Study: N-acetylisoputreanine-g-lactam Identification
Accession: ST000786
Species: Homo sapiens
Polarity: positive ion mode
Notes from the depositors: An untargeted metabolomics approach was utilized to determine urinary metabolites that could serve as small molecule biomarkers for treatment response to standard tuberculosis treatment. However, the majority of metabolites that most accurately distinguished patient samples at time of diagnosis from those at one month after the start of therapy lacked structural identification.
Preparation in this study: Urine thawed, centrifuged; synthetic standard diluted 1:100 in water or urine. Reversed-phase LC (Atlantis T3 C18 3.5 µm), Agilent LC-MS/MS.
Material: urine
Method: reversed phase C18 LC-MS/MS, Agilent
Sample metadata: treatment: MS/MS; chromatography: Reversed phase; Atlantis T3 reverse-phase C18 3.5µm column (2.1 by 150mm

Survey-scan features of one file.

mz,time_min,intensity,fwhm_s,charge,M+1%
381.113,21.79,3.4e4,7,-,-
270.050,21.83,1.3e4,13,-,-
151.089,21.84,1.7e4,23,-,-
362.218,21.84,1.3e4,11,-,-
200.096,21.85,1.5e4,13,-,-
280.053,21.86,2.1e4,12,-,-
388.131,21.88,3.7e4,9,-,-
195.070,21.88,1.9e4,7,1,23
197.063,21.88,1.6e4,13,-,-
225.108,21.90,1.1e4,7,-,-
269.090,21.92,1.7e4,3,-,-
366.145,21.93,1.4e4,8,1,27
173.085,21.93,1.1e4,9,-,-
545.144,21.94,4.2e4,9,1,31
287.163,21.95,5.4e4,8,1,19
441.155,21.96,2.5e4,9,1,30
156.103,21.97,3.8e4,7,-,-
243.136,21.97,2.1e4,12,1,17
324.116,21.97,9.8e3,7,-,-
487.122,21.99,1.1e4,14,1,34
210.080,22.00,3.0e4,8,-,-
259.167,22.00,2.8e4,8,-,-
274.115,22.00,2.6e4,8,-,-
254.066,22.02,7.3e4,5,-,-
447.124,22.02,3.8e4,7,1,24
166.088,22.02,1.6e4,9,-,-
255.078,22.02,1.1e4,3,-,-
452.091,22.02,9.8e3,9,-,-
325.412,22.03,2.8e4,9,-,-
419.184,22.03,1.5e4,9,-,-
230.107,22.03,1.2e4,7,-,-
185.125,22.03,1.2e4,5,-,-
325.568,22.03,1.1e4,9,-,-
246.174,22.04,3.9e4,9,-,-
132.047,22.04,2.7e4,57,-,-
330.195,22.06,6.9e4,9,1,19
264.141,22.06,1.9e4,11,-,-
61.109,22.06,1.7e4,15,-,-
344.207,22.06,1.1e4,14,-,-
245.186,22.07,1.3e4,5,-,-
